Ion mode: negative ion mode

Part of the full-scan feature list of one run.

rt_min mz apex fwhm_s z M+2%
6.26 127.871 1.3e1 11 - -
6.27 102.946 2.6e1 5 - -
6.28 134.988 1.1e1 25 - -
6.28 162.973 1.0e1 6 - -
6.30 476.116 3.9e1 5 - -
6.30 642.116 1.7e1 3 - -
6.31 183.011 1.6e1 8 - -
6.32 675.253 2.3e1 3 - -
6.32 563.329 1.1e1 5 - -
6.32 122.892 6.1e0 3 - -
6.33 643.123 9.1e0 3 - -
6.33 853.301 4.1e0 6 - -
6.33 559.325 4.1e0 4 - -
6.33 160.845 3.0e0 5 - -
6.34 942.381 3.0e0 4 - -
6.35 115.921 2.2e1 6 - -
6.35 612.147 9.1e0 6 - -
6.36 641.120 3.4e1 5 - -
6.36 125.878 1.1e1 6 - -
6.37 561.320 1.3e1 4 - -
6.37 642.131 1.1e1 8 - -
6.37 583.166 7.1e0 4 - -
6.38 206.977 1.9e1 8 - -
6.38 675.265 1.4e1 7 - -
6.38 677.139 1.2e1 9 - -
6.38 179.109 3.4e1 6 - -
6.38 162.984 1.2e1 3 - -
6.38 113.027 4.1e0 6 - -
6.39 133.010 5.1e0 13 - -
6.39 205.840 3.0e0 5 - -
6.40 125.873 1.6e1 7 - -
6.40 117.926 1.3e1 8 - -
6.40 659.256 8.1e0 4 - -
6.40 218.866 7.2e0 3 - -
6.40 101.928 4.1e0 5 - -
6.42 223.094 1.1e1 7 - -
6.42 187.856 7.0e0 5 - -
6.42 104.926 5.1e0 5 - -
6.44 162.893 5.1e0 4 - -
6.45 606.351 9.1e0 2 - -
